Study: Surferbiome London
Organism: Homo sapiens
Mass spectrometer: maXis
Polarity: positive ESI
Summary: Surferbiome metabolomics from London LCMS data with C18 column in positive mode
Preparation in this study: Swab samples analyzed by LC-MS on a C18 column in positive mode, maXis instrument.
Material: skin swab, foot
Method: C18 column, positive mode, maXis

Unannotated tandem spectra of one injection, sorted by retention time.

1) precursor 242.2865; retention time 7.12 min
• 83.051	68
• 112.123	64
• 153.095	93
• 165.093	62
• 179.109	87
• 183.106	97
• 185.161	91
• 195.000	118
• 195.138	93
• 205.087	116
• 207.133	110
• 225.012	110
• 225.113	99
• 226.114	83
• 240.726	43
• 242.286	1000

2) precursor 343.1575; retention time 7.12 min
• 105.034	741
• 106.037	120
• 135.120	107
• 156.098	105
• 156.140	159
• 163.077	1000
• 164.078	202
• 164.108	75
• 165.205	75
• 211.091	84
• 215.055	84
• 247.178	82
• 258.142	127
• 263.235	143
• 280.167	98
• 283.029	146
• 285.036	107
• 285.829	75
• 303.025	127
• 303.059	159
• 305.244	132
• 323.263	116
• 325.307	143
• 327.174	91
• 336.867	84
• 341.105	91
• 341.263	120
• 341.292	118

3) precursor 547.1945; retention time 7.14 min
• 99.086	27
• 117.088	38
• 157.120	26
• 169.846	32
• 184.078	26
• 197.053	32
• 233.080	134
• 233.120	27
• 234.084	52
• 251.125	33
• 264.944	30
• 272.881	27
• 292.212	29
• 297.198	27
• 317.042	34
• 319.211	26
• 337.063	29
• 337.105	1000
• 337.677	29
• 338.105	166
• 339.113	82
• 367.311	26
• 371.046	31
• 412.148	25
• 444.089	27
• 446.253	29
• 473.351	28
• 485.959	28

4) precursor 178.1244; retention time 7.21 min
• 91.059	428
• 119.051	809
• 125.966	296
• 136.069	355
• 151.111	335
• 161.114	362
• 163.007	151
• 178.122	1000

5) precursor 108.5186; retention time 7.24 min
• 93.048	485
• 98.012	1000
• 98.959	500
• 100.950	588
• 104.017	794

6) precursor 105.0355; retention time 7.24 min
• 105.032	1000
• 105.050	463

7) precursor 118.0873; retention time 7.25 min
• 114.957	88
• 118.086	1000

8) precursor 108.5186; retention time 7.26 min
• 86.517	102
• 97.521	363
• 98.515	1000

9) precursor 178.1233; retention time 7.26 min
• 105.035	434
• 119.053	721
• 136.038	279
• 137.928	243
• 147.040	316
• 153.941	228
• 155.884	272
• 159.059	544
• 178.122	1000

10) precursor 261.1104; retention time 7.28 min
• 107.089	165
• 117.075	49
• 140.077	205
• 167.065	70
• 179.181	150
• 191.138	263
• 202.795	116
• 208.144	156
• 215.116	46
• 221.184	147
• 228.042	168
• 245.219	138
• 261.113	1000

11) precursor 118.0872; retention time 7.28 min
• 96.518	326
• 96.554	67
• 105.525	234
• 111.995	177
• 115.525	184
• 118.087	1000

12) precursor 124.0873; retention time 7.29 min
• 75.974	358
• 79.053	212
• 100.034	503
• 124.087	1000

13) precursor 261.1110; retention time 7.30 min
• 119.090	263
• 125.070	189
• 145.097	222
• 153.097	263
• 176.110	309
• 197.970	218
• 207.064	235
• 207.136	235
• 224.124	181
• 225.152	86
• 243.122	218
• 245.141	235
• 261.110	1000

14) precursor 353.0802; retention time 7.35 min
• 74.971	189
• 75.028	218
• 99.060	172
• 101.057	105
• 105.069	181
• 117.084	97
• 137.133	129
• 143.086	111
• 147.087	156
• 149.066	113
• 155.190	226
• 165.103	137
• 169.003	151
• 170.947	124
• 173.137	116
• 183.109	124
• 184.079	119
• 195.061	137
• 225.200	194
• 227.107	151
• 282.087	170
• 313.186	124
• 330.039	156
• 331.300	1000
• 332.313	226
• 351.179	221
• 351.211	342
• 353.080	722

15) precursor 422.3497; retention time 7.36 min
• 108.093	1000
• 117.053	556
• 134.986	629
• 139.150	889
• 152.993	914
• 171.144	876
• 180.994	654
• 183.219	407
• 195.121	654
• 205.121	667
• 231.209	506
• 237.051	876
• 239.147	556
• 267.153	531
• 302.268	494
• 324.093	802
• 337.097	642
• 347.842	704
• 349.178	691
• 350.420	691
• 353.198	531
• 357.210	605
• 366.132	457
• 377.336	876
• 383.176	481
• 402.261	667
• 405.344	951
• 420.341	481

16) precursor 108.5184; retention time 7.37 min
• 90.951	829
• 95.030	1000

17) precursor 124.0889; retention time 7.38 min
• 92.100	244
• 124.090	1000

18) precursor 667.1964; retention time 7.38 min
• 87.042	149
• 109.098	160
• 118.995	122
• 119.110	122
• 160.137	128
• 175.131	137
• 231.006	140
• 233.084	131
• 241.937	169
• 267.156	137
• 282.207	207
• 289.088	128
• 305.171	134
• 305.869	204
• 323.042	152
• 337.108	1000
• 338.111	163
• 350.193	137
• 351.111	198
• 352.190	175
• 353.084	396
• 354.080	128
• 365.148	143
• 378.277	134
• 407.300	271
• 424.824	166
• 482.339	166
• 665.475	152

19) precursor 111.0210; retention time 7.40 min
• 78.001	518
• 87.007	509
• 88.004	570
• 89.005	246
• 97.014	754
• 98.010	412
• 99.013	1000
• 100.020	579
• 106.017	597
• 107.019	114
• 109.020	588

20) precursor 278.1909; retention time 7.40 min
• 92.063	195
• 105.070	293
• 107.091	226
• 117.085	219
• 129.072	171
• 149.023	256
• 155.085	110
• 163.116	186
• 165.049	85
• 165.161	146
• 175.104	198
• 177.127	122
• 178.077	262
• 189.074	235
• 191.087	152
• 211.033	186
• 215.075	131
• 218.107	198
• 233.133	119
• 234.142	131
• 235.136	195
• 259.033	131
• 260.074	134
• 261.252	183
• 278.192	1000

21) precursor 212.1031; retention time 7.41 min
• 105.032	480
• 113.962	36
• 148.963	85
• 149.061	1000
• 149.172	24
• 150.062	79
• 158.028	89
• 171.053	45
• 173.008	109
• 191.129	105
• 193.155	132
• 195.127	81
• 209.223	111
• 212.106	43

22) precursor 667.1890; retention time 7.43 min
• 87.049	565
• 155.182	274
• 171.014	262
• 175.132	351
• 215.145	322
• 233.168	911
• 262.194	363
• 290.204	244
• 305.139	256
• 323.141	280
• 337.107	1000
• 339.048	387
• 349.155	268
• 352.126	322
• 353.079	786
• 354.088	298
• 354.817	399
• 355.065	303
• 355.294	369
• 371.162	363
• 389.254	315
• 425.315	303
• 445.309	369
• 497.287	292
• 538.376	315
• 546.394	327
• 583.229	280
• 620.192	250

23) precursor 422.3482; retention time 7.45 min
• 95.087	446
• 115.121	492
• 130.997	369
• 133.085	461
• 162.977	323
• 170.991	300
• 171.138	500
• 195.128	1000
• 197.062	485
• 199.001	431
• 207.070	346
• 219.085	415
• 224.122	431
• 239.132	369
• 241.906	308
• 257.111	392
• 297.140	346
• 319.155	508
• 337.111	477
• 375.229	315
• 376.829	323
• 377.338	392
• 380.327	400
• 383.188	331
• 384.212	338
• 407.007	300
• 418.965	461
• 422.354	623

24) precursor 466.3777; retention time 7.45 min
• 177.046	427
• 184.991	274
• 190.057	371
• 239.156	468
• 240.964	323
• 267.146	927
• 273.815	314
• 277.214	331
• 279.133	347
• 283.170	355
• 305.980	516
• 324.780	314
• 337.104	742
• 348.113	379
• 349.249	444
• 365.133	427
• 366.113	436
• 372.281	314
• 379.144	452
• 408.911	371
• 421.361	355
• 422.357	548
• 425.148	395
• 449.148	427
• 451.286	355
• 452.867	290
• 464.537	411
• 466.382	1000

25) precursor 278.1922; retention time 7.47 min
• 77.102	124
• 85.026	134
• 89.065	116
• 105.069	171
• 111.086	138
• 113.094	102
• 116.079	146
• 117.070	116
• 118.073	106
• 120.149	128
• 123.040	110
• 123.084	134
• 128.924	114
• 150.877	157
• 178.073	108
• 179.096	120
• 190.076	112
• 203.105	108
• 204.097	130
• 205.103	167
• 217.105	152
• 218.105	110
• 233.047	104
• 233.175	106
• 234.134	132
• 238.133	150
• 264.033	146
• 278.194	1000

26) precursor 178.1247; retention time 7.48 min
• 91.054	1000
• 108.050	714
• 119.048	936
• 137.103	857
• 153.939	984
• 160.978	873

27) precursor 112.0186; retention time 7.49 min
• 89.002	368
• 89.052	140
• 89.088	177
• 97.010	566
• 97.953	368
• 98.002	375
• 100.010	1000
• 100.951	551
• 102.108	316
• 106.020	537
• 109.021	816
• 110.018	309
• 112.018	596

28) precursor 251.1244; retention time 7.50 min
• 105.034	253
• 137.970	37
• 151.985	130
• 170.121	204
• 194.913	370
• 198.124	444
• 244.190	389
• 251.126	1000

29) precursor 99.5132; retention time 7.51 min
• 87.008	536
• 87.638	409
• 89.544	146
• 97.010	1000
• 98.006	491
• 99.513	864

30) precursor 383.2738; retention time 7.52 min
• 149.060	40
• 183.097	131
• 204.085	131
• 243.057	58
• 267.155	147
• 275.211	193
• 329.074	220
• 338.338	122
• 343.108	101
• 359.048	122
• 363.139	141
• 365.218	95
• 368.332	116
• 381.096	37
• 381.125	183
• 381.150	95
• 381.165	107
• 381.243	180
• 383.274	1000

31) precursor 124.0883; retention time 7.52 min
• 106.034	191
• 107.060	258
• 115.965	201
• 124.087	1000

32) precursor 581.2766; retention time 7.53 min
• 83.085	518
• 99.072	600
• 143.104	409
• 149.070	609
• 171.102	591
• 179.069	646
• 227.151	455
• 239.168	500
• 247.102	436
• 265.142	400
• 265.202	691
• 267.154	827
• 273.206	464
• 283.182	527
• 285.183	536
• 337.112	1000
• 338.117	673
• 339.102	446
• 343.233	536
• 365.123	300
• 365.218	400
• 397.866	327
• 418.992	291
• 515.207	291
• 519.045	291
• 543.984	382
• 563.513	464
• 575.310	555

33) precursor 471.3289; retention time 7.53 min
• 107.975	538
• 157.134	398
• 163.075	290
• 175.130	602
• 200.999	204
• 233.082	1000
• 261.104	312
• 262.104	516
• 279.063	333
• 295.049	344
• 321.000	419
• 372.295	473
• 373.209	505
• 411.099	538
• 442.167	312
• 468.382	194

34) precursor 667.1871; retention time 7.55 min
• 83.089	342
• 87.043	437
• 117.093	449
• 157.117	329
• 164.105	424
• 166.133	424
• 175.131	424
• 202.096	418
• 218.784	335
• 233.168	449
• 234.186	348
• 243.798	335
• 252.977	279
• 291.210	361
• 305.142	367
• 333.017	291
• 337.101	1000
• 338.110	354
• 349.188	386
• 351.144	329
• 353.074	481
• 355.075	285
• 408.318	374
• 483.337	323
• 483.372	342
• 517.882	380
• 657.466	297
• 660.462	316

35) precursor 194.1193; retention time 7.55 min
• 84.942	718
• 89.011	591
• 153.959	648
• 167.124	704
• 194.118	1000

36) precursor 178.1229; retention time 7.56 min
• 92.109	61
• 111.894	142
• 119.053	129
• 135.930	210
• 147.036	97
• 152.117	203
• 153.877	19
• 153.951	194
• 178.123	1000

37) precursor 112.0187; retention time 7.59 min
• 79.000	500
• 88.004	1000
• 97.011	492
• 98.961	538
• 100.010	621
• 101.004	424
• 106.018	530
• 107.013	447
• 107.845	189
• 109.017	424
• 109.035	455

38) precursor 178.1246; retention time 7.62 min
• 98.095	122
• 101.955	278
• 114.080	161
• 119.051	346
• 127.963	29
• 135.927	263
• 161.076	273
• 161.134	312
• 171.953	366
• 178.123	1000

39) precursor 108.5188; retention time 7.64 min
• 97.003	128
• 98.014	1000

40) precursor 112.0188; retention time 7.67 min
• 88.006	528
• 88.958	456
• 89.001	536
• 92.966	520
• 97.010	1000
• 98.012	608
• 100.013	872
• 101.010	520
• 101.024	232
• 106.020	288
• 108.983	552
• 109.021	416
• 110.019	624

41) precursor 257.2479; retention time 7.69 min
• 85.101	205
• 97.099	190
• 98.888	117
• 103.079	145
• 104.078	187
• 105.074	205
• 107.087	163
• 117.093	135
• 121.103	108
• 163.073	316
• 177.161	205
• 196.981	157
• 212.204	184
• 215.177	157
• 215.200	135
• 219.217	184
• 219.871	154
• 221.158	135
• 223.190	163
• 232.910	166
• 235.893	133
• 239.140	157
• 239.171	114
• 239.238	114
• 257.251	1000

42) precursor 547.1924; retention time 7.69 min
• 118.038	43
• 143.066	56
• 145.905	35
• 154.094	33
• 173.121	33
• 189.087	56
• 230.097	31
• 231.087	31
• 233.083	224
• 234.072	41
• 235.072	33
• 261.178	40
• 265.031	36
• 293.324	33
• 298.340	33
• 303.180	40
• 307.136	43
• 332.140	38
• 336.990	30
• 337.105	1000
• 338.110	173
• 338.153	40
• 352.353	33
• 365.063	44
• 365.097	31
• 527.987	35
• 529.121	37
• 545.409	39

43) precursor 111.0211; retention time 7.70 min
• 77.998	672
• 85.936	377
• 88.007	549
• 97.011	426
• 98.965	484
• 100.011	1000
• 101.014	541
• 106.014	115
• 109.020	656

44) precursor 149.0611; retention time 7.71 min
• 102.052	117
• 105.037	137
• 107.961	89
• 116.972	181
• 126.969	87
• 149.061	1000

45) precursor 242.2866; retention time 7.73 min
• 97.064	68
• 109.104	91
• 119.094	81
• 142.998	89
• 143.109	94
• 147.074	89
• 149.999	10
• 150.137	92
• 160.953	65
• 162.064	44
• 164.075	79
• 199.177	58
• 200.205	92
• 202.991	29
• 205.092	70
• 205.189	81
• 224.050	68
• 227.233	117
• 231.259	41
• 242.285	1000

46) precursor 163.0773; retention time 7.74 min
• 97.938	411
• 115.965	437
• 143.967	424
• 163.075	1000

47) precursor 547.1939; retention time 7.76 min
• 87.047	127
• 100.979	51
• 101.059	49
• 115.963	56
• 117.094	66
• 145.085	54
• 193.017	66
• 200.124	58
• 203.130	52
• 233.081	158
• 234.083	102
• 236.165	57
• 258.170	47
• 282.180	49
• 308.164	58
• 314.908	49
• 330.183	47
• 335.714	68
• 336.215	58
• 336.837	48
• 337.107	1000
• 338.110	374
• 339.104	75
• 362.977	53
• 389.034	53
• 528.472	60
• 544.156	48
• 544.407	48

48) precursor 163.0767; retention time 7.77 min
• 105.035	1000
• 126.976	610
• 163.076	546

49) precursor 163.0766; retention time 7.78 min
• 105.033	481
• 106.038	195
• 122.083	195
• 135.085	164
• 148.966	104
• 163.079	1000

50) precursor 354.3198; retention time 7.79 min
• 77.007	619
• 95.084	660
• 101.046	711
• 109.098	474
• 114.083	485
• 125.130	495
• 131.088	619
• 146.833	691
• 160.920	598
• 161.099	691
• 177.124	485
• 227.217	402
• 285.267	587
• 295.155	587
• 311.288	598
• 313.298	577
• 314.301	485
• 315.055	701
• 315.281	567
• 316.967	474
• 319.140	454
• 330.880	454
• 331.307	443
• 332.297	1000
• 336.290	567
• 349.303	660
• 352.330	619
• 354.321	969

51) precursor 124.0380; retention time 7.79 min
• 96.099	762
• 124.035	1000
